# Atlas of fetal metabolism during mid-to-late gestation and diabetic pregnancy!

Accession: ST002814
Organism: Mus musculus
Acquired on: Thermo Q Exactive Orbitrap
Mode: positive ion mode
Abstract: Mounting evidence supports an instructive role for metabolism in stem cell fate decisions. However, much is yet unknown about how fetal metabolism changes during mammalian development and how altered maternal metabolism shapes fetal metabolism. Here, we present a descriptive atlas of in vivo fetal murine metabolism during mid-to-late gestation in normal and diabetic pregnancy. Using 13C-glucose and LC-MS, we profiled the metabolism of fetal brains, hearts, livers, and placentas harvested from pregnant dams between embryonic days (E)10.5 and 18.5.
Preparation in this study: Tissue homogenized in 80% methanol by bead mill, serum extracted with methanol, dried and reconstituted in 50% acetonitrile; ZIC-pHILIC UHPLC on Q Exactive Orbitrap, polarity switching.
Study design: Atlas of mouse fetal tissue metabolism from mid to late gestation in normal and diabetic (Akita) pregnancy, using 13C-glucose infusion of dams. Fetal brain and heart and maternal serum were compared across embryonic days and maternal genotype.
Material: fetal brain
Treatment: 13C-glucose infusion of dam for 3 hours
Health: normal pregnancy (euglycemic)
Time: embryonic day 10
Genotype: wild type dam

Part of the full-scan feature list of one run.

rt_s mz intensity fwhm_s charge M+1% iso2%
1303 375.902 3.4e3 31 - - -
1307 403.937 1.0e4 256 - - -
1307 251.993 5.2e3 259 - - -
1307 200.951 3.9e3 45 - - -
1307 227.062 3.6e3 62 - - -
1307 159.101 3.5e3 21 - - -
1310 99.056 3.7e3 94 - - -
1310 112.051 3.4e3 38 - - -
1314 215.973 1.6e4 280 - - -
1314 219.971 8.7e3 259 - - -
1314 308.999 4.4e3 160 - - -
1314 177.054 4.0e3 55 - - -
1317 271.090 5.1e3 150 - - -
1317 342.169 5.1e3 312 - - -
1317 204.159 3.6e3 38 - - -
1320 218.984 6.9e3 273 - - -
1320 118.082 3.3e3 90 - - -
1324 212.063 3.6e4 17 - - -
1324 95.040 1.3e4 252 - - -
1324 375.924 8.0e3 269 - - -
1324 167.047 7.7e3 319 - - -
1324 118.006 6.5e3 277 - - -
1324 336.952 3.8e3 38 - - -
1324 428.275 3.6e3 38 - - -
1324 419.891 3.5e3 31 - - -
1328 162.045 1.2e4 294 - - -
1328 180.062 7.4e3 270 - - -
1328 180.086 7.1e3 298 - - -
1328 297.948 5.1e3 213 - - -
1328 328.977 3.5e3 48 - - -
1331 139.018 1.5e5 311 - - -
1331 119.040 1.3e5 325 - - -
1331 157.028 1.2e4 294 - - -
1331 125.038 1.1e4 315 - - -
1331 212.117 1.0e4 35 - - -
1331 419.914 8.4e3 262 - - -
1331 282.925 6.6e3 256 - - -
1331 304.986 5.3e3 227 - - -
1331 277.969 5.1e3 128 - - -
1331 139.982 4.8e3 178 - - -
1331 224.075 4.5e3 100 - - -
1331 226.097 4.1e3 28 - - -
1334 212.013 6.0e4 101 - - -
1334 212.179 3.9e4 31 - - -
1334 274.993 3.2e4 297 - - -
1334 124.041 9.6e3 318 - - -
1334 155.990 8.0e3 287 - - -
1334 240.997 7.2e3 259 - - -
1334 100.025 6.0e3 280 - - -
1334 138.070 5.9e3 234 - - -
1334 191.027 5.1e3 206 - - -
1334 171.053 4.5e3 42 - - -
1338 173.017 3.7e4 273 - - -
1338 174.001 3.3e4 277 - - -
1338 130.050 1.6e4 318 - - -
1338 260.943 5.6e3 220 - - -
1338 164.025 5.5e3 157 - - -
1338 217.007 5.4e3 224 - - -
1338 150.076 5.3e3 312 - - -
1338 188.024 5.0e3 153 - - -
1338 367.910 3.2e3 49 - - -
1341 135.067 3.8e4 230 - - -
1341 251.978 2.6e4 294 - - -
1341 247.983 1.4e4 269 - - -
1341 260.997 1.2e4 270 - - -
1341 139.029 1.1e4 213 - - -
1341 453.902 1.1e4 255 - - -
1341 282.972 7.2e3 213 - - -
1341 437.924 6.9e3 273 - - -
1341 421.321 3.9e3 139 - - -
1345 212.060 6.1e4 44 1 6 -
1345 121.019 2.6e4 266 - - -
1345 212.132 2.4e4 54 - - -
1345 163.029 2.0e4 329 - - -
1345 263.960 6.1e3 259 - - -
1345 171.088 5.4e3 220 - - -
1345 113.060 5.1e3 298 - - -
1345 104.059 3.5e3 18 - - -
1345 177.086 3.4e3 18 - - -
1348 212.174 4.3e4 34 - - -
1348 212.137 1.7e4 162 - - -
1348 195.977 1.1e4 121 - - -
1348 142.052 5.5e3 280 - - -
1348 96.024 4.3e3 139 - - -
1352 212.126 4.4e4 28 - - -
1352 159.008 8.3e3 171 - - -
1352 125.019 4.2e3 76 - - -
1355 166.046 7.0e4 333 - - -
1355 182.023 6.5e4 294 - - -
1355 168.044 9.6e3 315 - - -
1355 116.002 7.1e3 298 - - -
1355 200.932 5.7e3 132 - - -
1355 178.993 5.3e3 94 - - -
1355 212.985 4.9e3 153 - - -
1355 195.005 4.7e3 252 - - -
1355 155.982 4.5e3 171 - - -
1359 141.051 4.5e4 311 - - -
1359 97.992 4.5e4 298 - - -
1359 122.006 4.0e4 287 - - -
1359 291.068 2.3e4 237 - - -
1359 136.950 2.1e4 283 - - -
1359 140.997 2.0e4 237 - - -
1359 197.009 1.7e4 248 - - -
1359 212.051 1.6e4 47 - - -
1359 239.964 1.5e4 220 - - -
1359 304.936 1.2e4 269 - - -
1359 220.919 7.0e3 270 - - -
1359 182.029 6.8e3 284 - - -
1359 143.030 6.5e3 294 - - -
1359 284.987 6.0e3 192 - - -
1359 196.039 5.7e3 213 - - -
1359 260.912 5.6e3 273 - - -
1359 167.147 4.1e3 28 - - -
1359 256.975 4.0e3 24 - - -
1362 137.984 5.2e4 287 - - -
1362 162.929 4.0e4 287 - - -
1362 180.044 2.7e4 332 - - -
1362 275.090 1.9e4 251 - - -
1362 96.958 1.8e4 287 - - -
1362 274.056 1.7e4 279 - - -
1362 198.097 1.5e4 170 - - -
1362 356.005 7.8e3 273 - - -
1365 257.153 8.1e4 304 1 8 -
1365 212.128 6.6e4 27 - - -
1365 212.176 5.5e4 38 - - -
1365 212.105 4.4e4 349 - - -
1365 290.034 1.9e4 219 - - -
1365 212.108 1.8e4 155 - - -
1365 212.054 1.4e4 89 - - -
1365 234.918 7.3e3 27 - - -
1369 339.263 4.1e4 20 - - -
1369 212.103 3.5e4 169 - - -
1369 460.268 1.7e4 13 - - -
1369 428.275 1.6e4 27 - - -
1369 394.352 1.4e4 27 - - -
1369 126.053 1.3e4 20 - - -
1369 482.404 1.1e4 17 - - -
1369 399.250 8.5e3 13 - - -
1372 432.237 1.5e5 24 1 28 -
1372 295.237 7.5e4 20 1 18 -
1372 284.196 4.5e4 202 1 15 -
1372 351.937 4.3e4 293 - - -
1372 209.069 3.9e4 40 - - -
1372 346.981 3.8e4 286 - - -
1372 332.279 3.5e4 20 - - -
1372 304.248 3.5e4 24 - - -
1372 315.252 3.4e4 20 - - -
1372 288.253 3.3e4 20 - - -
1372 235.080 2.8e4 37 - - -
1372 318.300 2.8e4 20 - - -
1372 258.206 2.3e4 24 - - -
1372 370.233 2.0e4 27 - - -
1372 348.310 1.8e4 17 - - -
1372 438.378 1.6e4 24 - - -
1372 306.299 1.6e4 20 - - -
1372 91.054 1.5e4 23 - - -
1372 350.326 1.4e4 20 - - -
1372 316.284 1.4e4 20 - - -
1372 286.274 1.4e4 14 - - -
1372 384.220 1.4e4 27 - - -
1372 311.944 1.4e4 27 - - -
1372 257.221 1.3e4 20 - - -
1372 265.191 1.3e4 17 - - -
1372 255.231 1.2e4 23 - - -
1372 328.201 1.1e4 17 - - -
1372 424.362 1.0e4 13 - - -
1372 380.300 9.9e3 17 - - -
1372 327.227 9.5e3 13 - - -
1372 179.106 9.5e3 27 - - -
1372 408.368 9.1e3 20 - - -
1372 364.341 8.8e3 13 - - -
1372 242.175 8.6e3 20 - - -
1372 268.103 6.4e3 190 - - -
1375 278.211 1.6e5 20 1 16 -
1375 290.268 1.5e5 24 1 17 -
1375 415.211 9.5e4 20 1 24 -
1375 212.084 6.5e4 86 - - -
1375 330.169 5.8e4 23 1 19 -
1375 205.086 5.5e4 23 - - -
1375 329.004 4.2e4 24 - - -
1375 258.242 4.1e4 20 - - -
1375 272.258 3.9e4 20 - - -
1375 222.149 3.8e4 20 - - -
1375 256.058 3.5e4 37 - - -
1375 447.913 3.4e4 17 - - -
1375 406.222 3.2e4 24 1 26 -
1375 215.094 3.0e4 166 - - -
1375 244.227 3.0e4 20 - - -
1375 449.911 2.9e4 17 - - -
1375 200.164 2.9e4 27 - - -
1375 430.887 2.8e4 17 - - -
1375 267.206 2.5e4 20 - - -
1375 300.289 2.5e4 20 - - -
1375 214.180 2.4e4 23 - - -
1375 418.892 2.3e4 297 - - -
1375 432.884 2.3e4 17 - - -
1375 330.217 2.3e4 24 - - -
1375 353.266 2.3e4 17 - - -
1375 251.175 2.2e4 20 - - -
1375 293.222 2.2e4 24 - - -
